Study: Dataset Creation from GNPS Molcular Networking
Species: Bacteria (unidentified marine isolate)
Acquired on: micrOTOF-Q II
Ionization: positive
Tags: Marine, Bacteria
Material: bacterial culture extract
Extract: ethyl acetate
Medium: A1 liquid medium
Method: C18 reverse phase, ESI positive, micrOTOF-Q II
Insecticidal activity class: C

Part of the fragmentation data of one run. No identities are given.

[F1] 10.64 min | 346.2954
               M/Z  RelativeIntensity
=====================================
           94.0226                 11
          106.0817                 25
          119.0932                 11
          122.0488                 12
          258.0286                 11
          258.1232                 24
          264.0961                 11
          270.0922                 23
          286.1023                 16
          288.1400                 17
          289.0107                 12
          291.1708                 12
          297.1029                 13
          297.6836                 12
          303.0251                 12
          306.1298                 11
          310.0931                 12
          311.1149                 12
          312.1237                 11
          314.1335                 15
          326.0455                 11
          328.2761                 46
          329.1597                 16
          330.1946                 11
          332.0769                 11
          339.6504                 15
          344.1298                 12
          346.2936                999

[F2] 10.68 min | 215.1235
               M/Z  RelativeIntensity
=====================================
           94.0619                182
           95.0546                175
          103.0508                156
          104.0573                 70
          105.0357                207
          106.0328                 62
          107.0545                926
          108.0649                163
          109.0707                 74
          115.0516                638
          116.0570                171
          117.0566                 73
          119.0627                 66
          120.0704                 93
          121.0738                999
          122.0746                119
          127.0474                 92
          128.0594                198
          131.0594                 94
          139.0895                190
          140.0526                 81
          146.1004                 60
          155.0601                134
          169.0920                 67
          171.0835                 64
          172.0806                 64
          183.0555                 66
          184.0873                 77

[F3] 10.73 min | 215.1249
               M/Z  RelativeIntensity
=====================================
           90.8928                 57
           91.0478                216
           94.0581                 78
           95.0715                 61
           97.0665                 62
          103.0561                140
          104.0576                114
          105.0621                180
          106.0460                 63
          107.0514                999
          108.0610                220
          110.0528                 58
          111.0581                 65
          115.0507                518
          116.0552                125
          117.0537                109
          118.0574                 92
          119.0649                 75
          120.0624                 74
          121.0728                678
          122.0765                151
          129.0372                 58
          132.0441                 60
          133.0582                 96
          139.0867                239
          140.0448                 58
          145.0576                127
          159.0797                 63

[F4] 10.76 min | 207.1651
               M/Z  RelativeIntensity
=====================================
           89.0574                999
           92.0547                274
          101.0959                301
          103.0559                212
          117.0644                329
          133.0797                294
          134.0700                260

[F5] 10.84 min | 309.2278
               M/Z  RelativeIntensity
=====================================
          102.1090                529
          103.0497                411
          106.0832                635
          108.0396                576
          115.0610                306
          124.0213                588
          130.0631                894
          173.1109                658
          182.0728                564
          231.0972                529
          251.1719                470
          255.1433                388
          257.0760                388
          260.0636                999
          262.1169                740
          267.0328                376
          267.1187                564
          272.2004                341
          275.1448                435
          279.1797                435
          289.1133                740
          291.1022                658
          292.0414                799
          292.1389                470
          293.1327                400
          294.9854                294
          304.9806                458
          307.1432                717

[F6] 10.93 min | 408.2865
               M/Z  RelativeIntensity
=====================================
           93.0544                 12
           98.0911                 64
          105.0701                 14
          109.0223                 15
          117.0268                 15
          123.0379                 12
          130.0581                 16
          150.1407                 12
          274.1270                 13
          331.1555                 13
          345.1107                 13
          350.2785                113
          364.2584                 40
          365.2657                115
          366.2661                 52
          367.2772                 30
          378.3415                 16
          382.3004                 12
          389.1612                 14
          392.1747                 18
          392.2872                 20
          393.1518                 14
          393.2663                184
          394.2588                 32
          395.2813                196
          396.2824                 39
          406.2069                 24
          408.2886                999

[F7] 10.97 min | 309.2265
               M/Z  RelativeIntensity
=====================================
           89.0346                110
           94.9932                 99
           99.0250                110
          101.0527                127
          102.0387                119
          103.0553                144
          105.0776                105
          107.0459                157
          108.0773                168
          117.0844                428
          119.0482                127
          119.0865                119
          122.0763                121
          130.0673                461
          146.0549                127
          159.0657                342
          160.0694                312
          218.9805                124
          248.2264                110
          264.0832                163
          278.0834                127
          278.9750                108
          279.1011                999
          283.0285                113
          290.0855                141
          292.2165                108
          293.0876                130
          307.1765                132

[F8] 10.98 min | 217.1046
               M/Z  RelativeIntensity
=====================================
           89.0331                123
           91.0496                143
           92.0569                116
           94.0467                 97
          102.0272                 60
          103.0530                110
          104.0490                466
          105.0343                154
          106.0493                125
          107.0502                999
          108.0645                271
          109.0665                198
          116.0562                275
          117.0520                 98
          118.0600                582
          119.0566                202
          120.0603                134
          131.0640                214
          133.0680                151
          135.0260                 57
          145.0752                905
          146.0723                249
          148.0580                 57
          157.0719                 68
          173.0827                 85
          174.0780                115
          202.0739                234
          215.1154                 68

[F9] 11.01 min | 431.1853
               M/Z  RelativeIntensity
=====================================
           98.0951                 22
          156.0836                 54
          269.1104                 21
          270.1020                276
          271.1033                 36
          284.1214                121
          285.1251                999
          286.1276                196
          429.3091                 43
          431.1881                290

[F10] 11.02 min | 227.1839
               M/Z  RelativeIntensity
=====================================
           86.0910                137
           93.0409                147
           94.0571                307
           95.0571                177
           96.0764                220
           97.0056                114
           97.0651                107
           98.0425                134
           98.0910                297
           99.0942                177
          106.0554                207
          107.0592                428
          108.0754                197
          109.0697                284
          110.0762                154
          111.0968                100
          112.0147                184
          112.1105                177
          113.0282                284
          114.0910                999
          115.0521                431
          116.0451                177
          121.0740                434
          128.0500                154
          130.1127                120
          134.0007                170
          135.1050                184
          142.0686                107

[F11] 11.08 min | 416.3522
               M/Z  RelativeIntensity
=====================================
           98.0933                195
          302.0986                 45
          382.2922                 21
          397.1719                 21
          414.1931                 27
          414.3322                999
          416.3475                920

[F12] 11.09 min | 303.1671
               M/Z  RelativeIntensity
=====================================
           91.0543                 50
           94.0632                 50
           95.0056                 36
          107.0720                 39
          115.0462                 70
          121.0787                 74
          126.0349                 58
          131.0675                 34
          135.1072                 44
          140.0528                 40
          144.0385                 35
          236.1657                 32
          256.1052                 85
          263.1105                 38
          267.1483                 87
          269.1063                109
          270.1263                 90
          274.0876                 58
          283.1106                 36
          284.0271                 36
          284.2531                421
          285.1383                999
          286.0006                 52
          286.1382                396
          286.3134                 32
          301.0969                 66
          301.1811                 39
          303.1636                627

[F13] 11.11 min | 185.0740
               M/Z  RelativeIntensity
=====================================
           89.0307                113
           97.0037                104
          102.0387                232
          103.0468                164
          105.0413                107
          107.0477                116
          112.9551                 45
          113.0377                999
          114.0355                687
          115.0522                184
          117.0673                199
          129.0569                140
          130.0640                568
          136.0312                104
          140.0485                410
          141.0528                226
          142.0582                 77
          145.0679                122
          146.0553                 59
          154.0581                184
          156.0590                 62
          157.0986                137
          165.0485                110
          166.0526                196
          167.0708                113

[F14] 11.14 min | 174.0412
               M/Z  RelativeIntensity
=====================================
           91.0570                315
           92.0232                308
           97.0565                105
          102.0399                999
          103.0552                398
          104.0506                481
          112.0175                248
          112.9582                 98
          115.0419                278
          117.0538                300
          120.0733                248
          121.0114                406
          128.0422                248
          129.0517                346
          129.9988                143
          130.8700                 75
          142.0479                248
          174.0398                563

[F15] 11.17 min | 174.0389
               M/Z  RelativeIntensity
=====================================
           95.9758                 35
          102.0495                277
          103.0474                999
          103.9956                 66
          104.0480                320
          105.0521                188
          107.0679                124
          108.0429                 98
          114.0338                139
          115.0532                179
          116.0458                300
          119.9985                113
          128.0502                104
          129.0592                243
          130.0710                 90
          131.0475                 29
          135.0675                 90
          140.0471                 95
          146.0467                101
          172.0212                 78
          174.0359                167

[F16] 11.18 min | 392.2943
               M/Z  RelativeIntensity
=====================================
          149.1174                  7
          150.1272                  6
          162.1278                 14
          348.2524                 17
          349.2657                 19
          362.2478                  9
          364.2974                 14
          365.3048                  7
          376.2590                 45
          377.2689                199
          378.2726                 62
          379.2776                  6
          392.2946                999

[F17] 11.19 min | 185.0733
               M/Z  RelativeIntensity
=====================================
           89.0271                 96
           96.0923                 29
          101.9597                 49
          103.0576                333
          106.0685                125
          111.0062                127
          112.9544                 41
          113.0359                999
          114.0358                452
          114.9873                125
          115.0487                715
          116.0462                255
          117.8949                 67
          119.0650                142
          129.9548                 32
          130.0587                475
          130.8882                 70
          131.1048                 52
          140.0483                715
          155.0602                 72
          156.0564                116
          167.0597                243

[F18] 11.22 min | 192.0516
               M/Z  RelativeIntensity
=====================================
          102.0446                469
          103.0510                999
          104.0572                185
          107.0478                691
          108.0198                 52
          113.0403                 44
          114.0338                 51
          115.0541                102
          116.0509                188
          117.0836                 40
          118.0426                 39
          119.0561                 41
          120.0024                 64
          121.0080                 72
          122.0168                 50
          123.0205                 57
          128.0501                111
          129.0555                576
          130.0646                288
          133.0455                 41
          134.0141                 60
          146.0178                111
          149.0318                 49
          151.0151                 48
          172.0184                 51
          173.0331                200
          174.0359                484
          175.0451                 82

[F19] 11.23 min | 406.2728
               M/Z  RelativeIntensity
=====================================
           91.0485                  7
          105.0667                 38
          109.0930                 11
          118.0625                  9
          120.0784                145
          121.0936                 35
          122.0966                 15
          123.0676                  8
          124.0735                 11
          131.0791                 16
          134.0955                 22
          143.0792                  8
          162.0886                 16
          275.1127                  6
          296.1110                  7
          360.1583                 11
          361.2201                  6
          373.1278                 10
          376.2722                 11
          386.1014                  8
          386.2384                  6
          388.1339                 11
          388.2262                  8
          390.2426                 19
          391.2573                  7
          403.9325                  6
          404.2511                105
          406.2719                999

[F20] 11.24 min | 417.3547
               M/Z  RelativeIntensity
=====================================
           98.0925                355
           99.0952                 53
          126.1268                 26
          414.3321                 70
          415.2079                 29
          415.3365                657
          417.3534                999

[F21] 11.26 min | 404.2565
               M/Z  RelativeIntensity
=====================================
           91.0509                 13
           95.0781                  7
          105.0631                  8
          118.0587                  8
          120.0776                 32
          121.0824                 11
          131.0826                  7
          133.0905                  6
          134.0918                  9
          136.0764                 48
          137.0781                 11
          162.0823                  7
          174.0842                  6
          250.1017                  7
          258.1334                  8
          266.1375                 14
          300.1562                  5
          360.1152                 10
          360.2160                 12
          361.2408                 20
          385.2518                  6
          386.1875                  5
          387.2081                 10
          388.2232                 23
          389.2363                107
          390.2423                 34
          402.2402                 49
          404.2578                999

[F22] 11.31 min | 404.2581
               M/Z  RelativeIntensity
=====================================
          105.0700                  7
          107.0535                 12
          108.0818                  5
          117.0579                  8
          118.0617                 14
          120.0812                  7
          121.0698                  9
          136.0738                 76
          137.0811                 15
          282.1377                  7
          300.1327                 18
          346.2142                  7
          360.2104                 15
          361.2334                 18
          363.2188                  5
          374.2084                 12
          376.2714                  5
          388.2216                 27
          389.2343                122
          390.2349                 29
          402.2653                 18
          404.2581                999

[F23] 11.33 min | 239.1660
               M/Z  RelativeIntensity
=====================================
          103.0371                 91
          105.0305                 48
          107.0543                 58
          113.0560                 54
          114.0374                 59
          115.0522                599
          116.0563                 45
          117.0687                 47
          119.0385                 75
          120.0730                 60
          128.0557                129
          129.0526                126
          130.0636                204
          137.1018                 59
          138.1076                 46
          140.0472                160
          141.0590                 78
          142.0689                100
          146.0621                 63
          154.0648                999
          155.0714                562
          165.0788                 51
          168.0777                 78
          181.0759                546
          182.0856                672
          183.0826                240
          195.0925                100
          196.1004                 53

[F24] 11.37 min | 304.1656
               M/Z  RelativeIntensity
=====================================
           88.0713                 84
           94.0583                 93
           96.0747                146
           98.0491                 71
          102.0878                 82
          104.0542                159
          111.9953                 80
          113.0447                116
          113.1064                612
          118.0654                122
          119.0606                120
          120.0427                191
          128.0495                 77
          135.0120                 87
          135.9809                 84
          137.0794                 72
          155.1212                 80
          169.0993                125
          174.1068                 82
          230.2027                 84
          257.0995                 79
          261.1621                271
          270.1013                 74
          284.2520                284
          285.1451                 95
          285.2561                239
          287.2094                 79
          302.2613                999

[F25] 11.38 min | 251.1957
               M/Z  RelativeIntensity
=====================================
           93.0357                308
          101.0583                553
          102.0365                595
          103.0542                999
          107.0748                510
          111.0488                266
          112.0365                595
          115.8452                138
          116.0546                468
          119.0511                521
          120.0352                457
          121.0702                276
          122.0512                457
          123.0691                457
          128.9793                266
          130.0612                404
          192.0099                372
          248.1421                159
          248.7981                 53

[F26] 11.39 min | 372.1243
               M/Z  RelativeIntensity
=====================================
           95.0613                143
           98.0902                124
          103.0570                246
          117.0260                138
          121.0631                194
          124.1076                124
          130.0651                999
          131.0655                197
          138.0558                124
          144.0896                151
          158.0590                443
          237.0768                124
          265.1628                200
          268.0967                124
          270.1133                200
          282.1090                189
          285.0958                130
          287.1416                170
          292.0863                165
          297.1073                170
          310.1951                140
          314.1430                154
          326.1832                149
          327.1245                286
          340.1479                173
          344.0612                186
          353.1299                127
          370.2029                262

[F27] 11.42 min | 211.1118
               M/Z  RelativeIntensity
=====================================
           95.0470                177
           98.0566                300
          107.0714                212
          109.0962                287
          112.0297                212
          113.0387                469
          114.0229                137
          114.0943                 49
          115.0540                999
          116.0444                 80
          117.0781                199
          122.0905                177
          128.0531                124
          137.0524                133
          139.9756                 49
          140.0505                119
          146.1126                141
          154.0636                137
          168.0720                137

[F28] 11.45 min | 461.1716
               M/Z  RelativeIntensity
=====================================
           91.0509                 47
           94.0583                 18
          105.0418                 20
          130.0605                 19
          159.1196                 20
          181.0756                 25
          279.1622                 20
          286.2498                 21
          287.1129                 27
          302.1324                 18
          303.1414                 18
          308.1084                 29
          326.1128                 25
          333.1434                 22
          338.0889                 23
          344.2232                 25
          350.1942                 19
          351.1316                 18
          365.6574                 18
          401.1844                 24
          413.1107                 25
          424.0739                 18
          428.1031                 30
          443.1834                 28
          445.2229                 27
          458.3148                 30
          459.1527                 82
          461.1711                999

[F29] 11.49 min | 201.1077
               M/Z  RelativeIntensity
=====================================
           93.0386                115
           99.0216                 93
          100.1089                120
          102.0402                 79
          102.9537                 33
          103.0454                115
          104.0527                 99
          105.0668                268
          107.0557                 88
          115.0522                999
          116.0548                186
          117.0636                197
          118.0585                 85
          128.0483                120
          130.0661                359
          132.0841                 82
          133.0721                142
          142.0687                120
          144.0710                 90
          148.9929                129
          160.1392                153

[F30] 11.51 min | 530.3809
               M/Z  RelativeIntensity
=====================================
           95.0027                 12
           98.0898                 37
          105.0716                 21
          113.0343                 17
          118.0735                 12
          132.9569                 12
          137.0686                 19
          177.0880                 12
          195.0994                 12
          254.0260                 13
          267.1476                 14
          270.1080                 36
          271.1256                 24
          278.1249                 12
          284.1041                 17
          285.0374                 13
          293.0336                 13
          351.2911                 12
          352.1560                 12
          380.3242                 18
          387.1405                 13
          398.3433                 68
          493.2815                 15
          511.3267                 14
          512.2100                 12
          528.1696                 12
          528.3693                 24
          530.3824                999

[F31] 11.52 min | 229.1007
               M/Z  RelativeIntensity
=====================================
           95.0497                296
           97.0621                126
          103.0474                674
          104.0621                377
          106.0806                222
          107.0645                340
          115.0559                829
          116.8587                200
          117.0565                792
          118.9999                133
          130.0583                999
          131.9669                 81
          133.0848                377
          145.0581                259

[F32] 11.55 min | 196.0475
               M/Z  RelativeIntensity
=====================================
           93.0441                 89
           94.0597                 62
           94.9878                164
           96.9357                 44
           96.9994                177
           98.0020                115
           98.0587                 59
           99.0052                313
          100.0150                132
          100.0732                 72
          107.0450                 68
          110.0044                999
          111.0157                114
          112.0300                 65
          122.0823                 93
          123.0161                 62
          123.8728                 40
          124.0183                590
          125.0133                149
          126.0264                185
          128.0558                 27
          135.1690                 21
          136.0176                270
          164.0170                406
          170.0313                 65
          182.8092                 27

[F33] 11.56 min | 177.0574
               M/Z  RelativeIntensity
=====================================
           94.0634                131
           94.9200                121
           95.0751                272
          101.0697                565
          102.0409                394
          105.0603                999
          106.9228                 71
          109.0605                575
          137.0613                373

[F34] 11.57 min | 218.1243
               M/Z  RelativeIntensity
=====================================
           89.0358                341
           91.0482                445
          100.0705                497
          100.9368                 98
          103.0518                924
          104.0644                237
          105.0294                999
          106.0674                797
          108.0589                323
          115.0459                248
          116.0525                202
          117.0780                289
          118.0611                294
          129.0699                179
          132.0789                225
          134.0789                248

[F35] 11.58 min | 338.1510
               M/Z  RelativeIntensity
=====================================
           91.0417                323
           94.0640                257
           95.0082                502
          105.0707                257
          116.0578                353
          119.0656                401
          120.0769                634
          132.0491                299
          133.0796                622
          134.0914                269
          135.0892                371
          151.0981                287
          152.1181                263
          264.0977                329
          274.1057                365
          277.0826                263
          278.0898                269
          287.1620                311
          294.0521                269
          294.1912                299
          295.1265                532
          297.1326                287
          302.0342                275
          303.1949                401
          319.2798                257
          320.2197                287
          336.2050                544
          338.1533                999

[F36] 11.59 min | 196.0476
               M/Z  RelativeIntensity
=====================================
           94.0645                 29
           94.9953                 23
           96.9985                224
           98.0031                 41
           99.0088                494
          100.0128                112
          103.0435                 25
          109.0019                147
          110.0042                999
          111.0133                170
          111.9971                 80
          113.0106                 32
          117.0516                 25
          123.0084                 63
          124.0211                554
          125.0212                440
          126.0009                 62
          128.0145                 27
          135.0353                 34
          136.0202                498
          137.0276                 46
          138.0224                 30
          150.0329                 31
          153.0228                 51
          164.0183                332
          165.0181                 47
          181.0217                 30
          196.0508                131

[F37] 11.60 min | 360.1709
               M/Z  RelativeIntensity
=====================================
           91.0470                 69
          109.0846                 25
          115.0568                 40
          118.0608                 22
          123.0871                 24
          125.0673                 22
          130.0796                 19
          137.0700                 32
          146.0557                 47
          150.9933                 20
          257.1049                 19
          269.0922                 18
          287.1720                 20
          299.1124                 32
          309.1727                 17
          311.0934                 28
          312.0881                 20
          313.1406                 19
          315.1510                 49
          325.1986                 26
          331.1980                 19
          332.1795                102
          333.1723                 39
          341.1427                 19
          342.1193                 18
          343.2377                 18
          358.1645                 78
          360.1690                999

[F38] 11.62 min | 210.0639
               M/Z  RelativeIntensity
=====================================
           94.9902                303
           95.9986                999
           97.9927                 70
          102.0246                 78
          103.0502                 89
          104.0449                137
          105.0565                119
          106.0741                 60
          106.9905                 53
          109.9995                 44
          111.0114                 52
          114.0354                 87
          115.0485                312
          117.0640                178
          121.0041                 76
          122.0825                 52
          123.0130                299
          123.9907                 88
          127.9874                 81
          138.1304                 70
          148.0228                111
          149.0329                 81
          150.0939                 43
          151.0217                136
          165.9919                 54
          176.0179                 77
          177.0287                125
          192.0382                 57

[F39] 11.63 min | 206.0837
               M/Z  RelativeIntensity
=====================================
           89.0327                473
           91.0419                173
          102.0329                 69
          104.0402                237
          105.0640                127
          106.0664                300
          109.0923                231
          115.0550                 87
          116.0473                670
          117.0610                999
          118.0580                191
          120.0535                156
          121.0783                150
          126.9989                219
          130.0775                162
          131.0535                260
          133.0479                214
          144.0667                271
          144.9447                 29
          145.0574                352
          146.0526                231
          160.8455                 75
          191.0511                243

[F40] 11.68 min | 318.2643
               M/Z  RelativeIntensity
=====================================
           91.0467                 43
           98.0916                 31
          106.0834                153
          112.0285                 43
          118.0605                 27
          119.0586                 26
          121.0640                 28
          130.0575                 31
          137.0161                 28
          173.0669                 40
          182.1721                 30
          250.1380                 22
          260.1450                 24
          273.1243                 92
          281.2246                 24
          284.1011                 39
          289.1072                 24
          292.2318                 29
          298.1172                 45
          299.1447                 56
          299.3633                 31
          300.1407                 26
          300.2480                 80
          301.0666                 36
          303.0094                 24
          304.1015                 37
          316.1290                133
          318.2637                999

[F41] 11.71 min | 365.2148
               M/Z  RelativeIntensity
=====================================
           95.0749                156
           97.0481                220
          121.0645                167
          122.0933                179
          123.0922                171
          130.0616                232
          131.0608                160
          144.0806                171
          155.0829                179
          257.1237                163
          265.1188                160
          272.1321                160
          278.1267                441
          282.0850                175
          286.1613                156
          292.1217                182
          299.1993                156
          313.1560                190
          323.1326                330
          325.1726                239
          331.1311                251
          346.1201                304
          347.0853                642
          347.2090                216
          348.0932                300
          349.1295                444
          349.2567                201
          363.2082                999

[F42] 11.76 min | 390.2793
               M/Z  RelativeIntensity
=====================================
           95.0100                 13
           98.0935                 78
          105.0568                 14
          106.0711                 16
          107.0741                 12
          120.0777                160
          121.0818                 44
          122.1017                 13
          130.0677                 17
          131.0791                 21
          256.1064                 12
          263.1211                 15
          264.1029                 12
          266.1127                 15
          283.1091                 13
          303.1547                 38
          318.2007                 12
          348.2631                 36
          348.3760                 12
          349.2798                 14
          364.1517                 14
          372.1247                 15
          375.2360                 20
          376.2637                 71
          377.2699                143
          388.0832                 12
          388.2613                 23
          390.2747                999

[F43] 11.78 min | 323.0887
               M/Z  RelativeIntensity
=====================================
           91.0509                 68
           95.0451                 50
          103.0495                 57
          108.0213                 71
          110.0492                 60
          120.0816                 49
          128.0517                 49
          153.1865                 52
          246.1951                 49
          258.0261                 59
          263.1176                 45
          272.0207                 55
          280.1488                 46
          287.1639                 68
          289.0261                 94
          290.0385                 45
          292.0435                 62
          292.9865                 44
          295.9596                 44
          303.1200                 56
          304.0975                 56
          305.0928                 54
          305.1773                 65
          306.1349                 48
          306.2120                 56
          307.0773                 95
          321.1989                 89
          323.0883                999

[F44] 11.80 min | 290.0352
               M/Z  RelativeIntensity
=====================================
           90.9658                 26
           94.0207                 25
          103.0545                 31
          115.9582                 29
          122.0963                 26
          123.0895                 30
          125.0950                 37
          129.9780                 28
          132.0412                 28
          135.0227                 29
          142.0568                 32
          154.9802                 28
          172.8179                 36
          173.0164                 34
          182.0123                 50
          258.0070                278
          259.0145                 59
          259.1023                 36
          260.0081                 53
          262.0064                 41
          263.0398                 37
          270.1636                 43
          271.1419                 56
          272.0144                 41
          273.0325                999
          274.0332                327
          275.0244                177
          288.0862                 32

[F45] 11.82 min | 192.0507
               M/Z  RelativeIntensity
=====================================
           92.9769                379
          102.0367                342
          103.0501                675
          104.0655                324
          107.0568                389
          108.0125                398
          108.9682                 65
          110.0686                333
          114.0465                296
          115.0419                351
          116.0518                906
          116.1395                 92
          117.0451                342
          120.8714                268
          129.0525                453
          130.0631                398
          132.0005                999
          135.0462                278
          140.0419                416
          141.0376                296
          148.0218                185
          158.9616                 65
          159.9494                222
          165.0776                139
          166.0599                157
          177.0323                601
          192.0543                703

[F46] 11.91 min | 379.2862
               M/Z  RelativeIntensity
=====================================
           98.0917                756
          103.0540                700
          136.0804                471
          150.1271                628
          167.0719                442
          254.1269                571
          275.0803                614
          282.1706                485
          289.0040                685
          289.9616                500
          291.0861                471
          292.0878                557
          293.1129                357
          309.1143                614
          310.3632                300
          319.1916                414
          320.1486                400
          330.1550                528
          340.1356                599
          344.0376                285
          346.1349                571
          361.1212                542
          363.1616                685
          363.3030                814
          365.2477                642
          376.3419                471
          377.0104                528
          377.1960                999

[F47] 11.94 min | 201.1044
               M/Z  RelativeIntensity
=====================================
           91.0495                219
          103.0590                999
          105.0635                682
          105.9724                 81
          107.0468                577
          108.9293                106
          116.0429                317
          117.0041                 97
          118.0707                219
          119.0560                723
          120.0382                674
          121.0466                382
          130.0806                512
          131.0480                422
          132.0775                309
          133.0485                187
          201.1053                349

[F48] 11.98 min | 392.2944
               M/Z  RelativeIntensity
=====================================
           98.0934                887
          109.0972                 51
          121.0630                142
          124.1107                 39
          125.1176                 56
          126.1248                 89
          136.1105                126
          138.1256                 51
          147.0831                 55
          150.1270                324
          151.1343                117
          152.1417                132
          164.1422                 53
          171.0807                 61
          178.1603                 42
          204.1770                 50
          206.1942                310
          208.2099                 38
          322.2182                 38
          350.2715                 95
          351.2898                108
          364.2643                 47
          366.3145                 49
          377.2701                 48
          378.2787                208
          379.2871                999
          380.2883                 97
          392.2940                331

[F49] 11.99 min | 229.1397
               M/Z  RelativeIntensity
=====================================
           94.0636                 41
           95.0530                 31
           97.0648                 38
          104.0403                 37
          105.0344                 86
          107.0497                999
          108.0611                 88
          111.0386                 41
          115.0529                 50
          116.0577                 32
          121.0741                479
          122.0834                530
          123.0874                294
          124.0946                 39
          126.0254                 25
          130.0677                 81
          132.0653                 25
          143.0854                 30
          168.1013                 30

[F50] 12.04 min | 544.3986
               M/Z  RelativeIntensity
=====================================
           98.0921                 74
          330.0767                  6
          380.3299                 24
          398.3396                304
          399.3437                109
          400.3466                 22
          512.1700                  6
          542.2711                 17
          544.3979                999

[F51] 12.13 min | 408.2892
               M/Z  RelativeIntensity
=====================================
          117.0574                  9
          118.0609                  5
          136.0726                 41
          215.1245                  5
          266.1458                  6
          268.1648                  7
          293.0891                  5
          334.2184                  5
          337.2399                  6
          349.2415                 11
          375.2217                  6
          376.2533                 18
          377.2346                  5
          378.2401                 32
          379.2495                  6
          390.2686                  9
          392.2572                 57
          393.2655                 17
          394.2725                  7
          406.2711                232
          408.2896                999
